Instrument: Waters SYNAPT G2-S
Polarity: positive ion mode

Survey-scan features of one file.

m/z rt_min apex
149.017 0.10 2.5e2
192.920 0.12 2.8e2
171.139 0.13 1.6e2
245.884 0.15 1.5e2
114.964 0.16 4.6e2
90.899 0.16 7.2e1
248.852 0.18 1.3e2
206.939 0.20 1.3e2
131.963 0.22 1.6e2
242.878 0.22 1.4e2
141.927 0.22 1.4e2
197.902 0.22 1.4e2
121.966 0.26 1.9e2
145.924 0.27 5.5e2
150.908 0.27 1.6e2
280.086 0.28 4.5e2
145.029 0.28 2.0e2
254.877 0.28 1.6e2
263.850 0.28 1.5e2
115.974 0.30 1.6e2
184.916 0.30 1.5e2
134.936 0.31 2.0e2
177.121 0.31 1.8e2
117.955 0.31 1.5e2
413.249 0.31 1.3e2
318.777 0.31 1.3e2
113.936 0.33 2.3e2
247.882 0.33 2.1e2
309.923 0.33 2.0e2
175.913 0.33 1.5e2
429.221 0.33 1.3e2
214.884 0.33 1.2e2
181.098 0.33 7.6e1
102.950 0.34 9.9e1
191.924 0.36 3.1e2
201.879 0.36 3.1e2
187.917 0.36 2.1e2
120.005 0.36 1.8e2
239.879 0.36 1.3e2
260.879 0.36 1.2e2
168.946 0.36 1.2e2
296.894 0.36 1.0e2
209.972 0.37 2.2e2
186.891 0.37 1.4e2
318.780 0.37 1.2e2
259.872 0.37 7.2e1
171.141 0.39 3.9e2
124.951 0.39 1.8e2
179.982 0.39 1.5e2
154.959 0.39 1.1e2
182.953 0.40 3.0e2
97.956 0.40 1.5e2
175.911 0.40 1.5e2
187.117 0.40 1.4e2
247.855 0.40 1.1e2
363.773 0.40 9.9e1
182.979 0.40 7.8e1
328.865 0.40 6.3e1
137.957 0.42 4.4e2
262.846 0.42 2.7e2
319.940 0.42 1.9e2
173.922 0.42 1.4e2
196.903 0.42 1.3e2
142.959 0.42 1.0e2
125.981 0.45 3.0e2
186.948 0.45 1.8e2
280.856 0.45 1.3e2
92.963 0.45 1.2e2
194.945 0.45 1.1e2
110.955 0.45 1.0e2
247.880 0.47 1.8e2
154.983 0.47 1.4e2
142.951 0.47 1.3e2
219.925 0.48 2.2e2
263.851 0.48 1.4e2
173.072 0.48 1.3e2
157.995 0.48 1.1e2
138.984 0.48 9.6e1
112.046 0.48 8.9e1
149.018 0.50 2.3e2
166.950 0.50 2.1e2
156.883 0.50 2.0e2
296.830 0.50 1.2e2
160.956 0.50 5.2e1
138.945 0.51 2.2e2
149.900 0.51 1.6e2
185.915 0.51 1.4e2
189.928 0.51 1.2e2
130.003 0.51 1.0e2
125.959 0.51 8.2e1
108.957 0.53 2.8e2
140.955 0.53 2.7e2
214.910 0.53 2.3e2
143.955 0.53 1.9e2
184.917 0.53 1.2e2
161.005 0.53 1.2e2
138.958 0.54 3.4e2
223.895 0.54 2.5e2
209.972 0.54 1.6e2
428.016 0.54 1.2e2
241.875 0.56 3.3e2
263.855 0.56 1.8e2
80.942 0.56 1.1e2
189.937 0.56 7.9e1
120.006 0.57 1.7e2
114.979 0.57 1.3e2
195.922 0.57 1.0e2
184.878 0.59 1.8e2
303.869 0.59 1.6e2
193.908 0.59 1.6e2
310.824 0.59 1.2e2
78.981 0.59 9.8e1
412.742 0.59 9.2e1
95.969 0.60 4.1e2
138.966 0.60 2.1e2
413.248 0.60 1.9e2
140.954 0.60 1.9e2
109.965 0.60 1.5e2
159.955 0.60 9.7e1
181.979 0.61 2.0e2
176.977 0.61 1.7e2
191.923 0.61 1.2e2
188.930 0.61 9.7e1
178.902 0.61 9.6e1
136.915 0.63 1.8e2
114.958 0.63 1.8e2
177.119 0.67 1.0e2
99.965 0.69 2.8e2
131.077 0.69 1.1e2
137.958 0.70 5.3e2
258.875 0.70 3.6e2
160.958 0.70 9.6e1
256.877 0.72 1.6e2
187.119 0.72 1.4e2
124.951 0.73 1.8e2
166.951 0.73 1.7e2
150.908 0.73 1.6e2
110.004 0.73 8.8e1
317.036 0.73 8.5e1
297.823 0.73 6.8e1
213.879 0.74 2.8e2
143.954 0.74 1.8e2
55.932 0.74 1.3e2
56.939 0.74 8.4e1
141.977 0.76 3.0e2
78.981 0.76 1.5e2
95.970 0.77 3.4e2
260.925 0.77 1.6e2
103.952 0.77 1.2e2
149.901 0.77 1.0e2
192.933 0.79 1.9e2
138.945 0.79 1.7e2
71.926 0.80 2.2e2
179.983 0.80 1.9e2
187.915 0.82 2.4e2
156.035 0.82 2.3e2
113.936 0.82 2.1e2
121.966 0.82 1.5e2
296.893 0.82 1.2e2
92.963 0.82 9.3e1
136.055 0.83 2.5e2
114.966 0.83 2.1e2
114.960 0.87 3.6e2
151.916 0.87 3.1e2
138.987 0.87 2.1e2
120.006 0.87 1.5e2
168.946 0.87 1.4e2
115.975 0.87 8.9e1
165.904 0.88 1.7e2
328.863 0.88 1.3e2
183.925 0.88 1.2e2
223.896 0.90 3.8e2
142.955 0.90 2.5e2
161.089 0.90 1.6e2
173.922 0.90 1.6e2
128.967 0.90 1.3e2
181.975 0.90 1.2e2
102.950 0.90 1.0e2
136.925 0.91 3.9e2
192.930 0.91 2.9e2
219.928 0.91 2.2e2
130.003 0.91 2.1e2
266.871 0.91 1.5e2
135.987 0.91 1.2e2
297.821 0.91 9.6e1
201.878 0.93 4.4e2
100.952 0.93 3.7e2
194.109 0.93 2.9e2
279.851 0.93 2.2e2
260.926 0.93 2.2e2
156.883 0.93 2.0e2
133.921 0.93 1.9e2
134.937 0.94 4.0e2
202.886 0.94 3.2e2
68.979 0.94 2.4e2
258.840 0.94 2.1e2
114.958 0.94 1.8e2
101.960 0.94 1.5e2
218.855 0.94 9.7e1
184.877 0.96 5.2e2
151.943 0.96 4.7e2
161.004 0.96 2.7e2
112.002 0.96 2.7e2
347.801 0.96 2.5e2
258.878 0.96 2.4e2
258.870 0.96 2.4e2
275.874 0.96 2.3e2
66.016 0.96 2.2e2
219.888 0.96 2.0e2
109.954 0.97 4.8e2
240.871 0.97 4.4e2
238.874 0.97 4.2e2
153.942 0.97 3.5e2
182.955 0.97 3.0e2
82.010 0.97 2.9e2
183.105 0.97 2.9e2
139.957 0.97 2.7e2
116.970 0.97 2.4e2
301.060 0.97 2.4e2
140.953 0.97 2.2e2
215.908 0.97 1.5e2
209.925 0.97 1.5e2
262.847 0.97 1.3e2
256.843 0.99 1.9e2
191.923 0.99 1.6e2
70.939 0.99 1.4e2
84.077 1.00 4.1e2
108.956 1.00 2.4e2
247.881 1.00 2.1e2
302.808 1.00 1.1e2
246.852 1.02 3.6e2
125.981 1.02 3.1e2
115.082 1.02 1.7e2
282.891 1.02 3.1e2
158.919 1.02 1.4e2
318.926 1.02 3.4e2
173.002 1.02 2.9e2
250.943 1.02 2.8e2
107.956 1.02 2.6e2
305.900 1.02 1.5e2
354.965 1.02 1.3e2
144.107 1.03 3.9e2
239.021 1.03 3.7e2
263.143 1.03 3.4e2
59.027 1.03 3.1e2
116.066 1.03 3.0e2
231.032 1.03 2.6e2
387.067 1.03 2.4e2
191.068 1.03 1.1e2
239.988 1.03 4.0e2
371.093 1.03 3.6e2
255.961 1.03 3.2e2
439.079 1.03 2.8e2
275.059 1.03 2.4e2
683.163 1.03 1.9e2
620.041 1.03 1.9e2
286.091 1.03 1.8e2
472.995 1.03 1.7e2
293.000 1.03 5.1e2
249.130 1.03 4.1e2
175.949 1.03 4.0e2
187.977 1.03 3.0e2
227.962 1.03 2.8e2
176.956 1.03 2.7e2
343.040 1.03 2.0e2
157.098 1.03 1.9e2
285.088 1.04 5.5e2
283.044 1.04 4.4e2
225.013 1.04 4.3e2
360.985 1.04 4.2e2
318.929 1.04 3.2e2
465.010 1.04 1.6e2
95.056 1.04 1.6e2
253.921 1.04 1.4e2
474.966 1.04 1.3e2
318.082 1.04 5.0e2
319.083 1.04 4.9e2
272.935 1.04 3.8e2
175.111 1.04 3.5e2
168.086 1.04 3.5e2
291.999 1.04 3.1e2
308.975 1.04 3.0e2
253.036 1.04 2.3e2
221.951 1.04 2.1e2
215.059 1.04 1.8e2
266.071 1.04 3.3e2
227.959 1.04 3.1e2
370.941 1.04 2.8e2
386.913 1.04 2.2e2
630.146 1.04 2.1e2
631.146 1.04 2.1e2
412.998 1.04 2.1e2
202.919 1.04 1.8e2
397.023 1.05 3.5e2
360.981 1.05 3.0e2
111.038 1.05 2.9e2
75.000 1.05 2.7e2
162.078 1.05 2.4e2
647.124 1.05 2.2e2
423.108 1.05 2.1e2
173.003 1.05 1.8e2
214.942 1.05 1.7e2
396.021 1.05 1.5e2
184.058 1.05 1.5e2
125.981 1.05 1.3e2
267.072 1.05 5.6e2
175.094 1.05 2.7e2
220.925 1.05 2.1e2
334.056 1.05 1.8e2
282.043 1.05 1.8e2
335.055 1.05 3.8e2
370.092 1.05 2.6e2
344.009 1.05 2.4e2
153.114 1.05 1.6e2
132.097 1.08 5.1e2
115.959 1.08 1.3e2
94.962 1.08 2.2e2
646.122 1.08 1.7e2
253.889 1.08 1.6e2
156.070 1.09 5.4e2
194.996 1.09 3.0e2
343.039 1.09 2.8e2
95.057 1.09 2.7e2
217.852 1.09 1.8e2
168.069 1.09 4.3e2
70.062 1.09 2.9e2
100.953 1.09 2.5e2
139.958 1.09 2.0e2
193.921 1.09 1.2e2
256.959 1.09 3.7e2
657.084 1.09 1.6e2
299.018 1.09 1.3e2
158.121 1.10 1.8e2
595.112 1.10 1.6e2
118.061 1.10 2.4e2
149.017 1.10 1.4e2
241.872 1.10 1.7e2
231.032 1.10 1.6e2
191.934 1.11 2.3e2
282.890 1.11 1.6e2
295.136 1.11 2.4e2
108.957 1.11 1.7e2
136.925 1.11 1.7e2
90.973 1.12 2.4e2
175.096 1.12 1.8e2
217.982 1.12 1.7e2
229.905 1.12 1.2e2
146.054 1.12 9.2e1
88.052 1.12 1.8e2
132.076 1.12 1.5e2
208.928 1.13 2.6e2
114.962 1.13 2.2e2
171.142 1.13 1.7e2
134.034 1.13 1.5e2
104.103 1.13 1.9e2
152.064 1.13 1.8e2
187.071 1.13 2.5e2
70.062 1.13 2.1e2
241.874 1.14 2.1e2
285.086 1.14 2.5e2
217.850 1.14 1.5e2
149.015 1.14 1.3e2
200.993 1.14 4.4e2
219.924 1.14 1.8e2
201.878 1.15 1.3e2
125.980 1.15 1.1e2
165.904 1.15 7.3e1
132.958 1.16 1.6e2
136.926 1.16 2.1e2
166.951 1.17 2.5e2
213.878 1.17 2.4e2
179.982 1.18 1.9e2
139.984 1.18 2.2e2
110.004 1.18 1.2e2
84.041 1.19 2.5e2
84.078 1.19 1.4e2
209.971 1.19 1.3e2
130.002 1.20 1.6e2
280.860 1.20 1.4e2
178.902 1.20 1.3e2
295.824 1.20 1.2e2
115.959 1.22 2.8e2
120.005 1.22 1.4e2
116.065 1.22 1.4e2
186.947 1.22 1.2e2
217.848 1.22 1.2e2
122.055 1.22 1.0e2
129.097 1.22 1.8e2
193.908 1.22 1.7e2
148.054 1.22 1.3e2
258.135 1.22 1.2e2
116.923 1.22 1.0e2
109.965 1.22 9.8e1
170.088 1.22 7.7e1
268.901 1.23 2.9e2
262.848 1.23 2.5e2
114.961 1.23 2.5e2
114.979 1.23 1.8e2
275.876 1.23 1.3e2
191.909 1.23 1.2e2
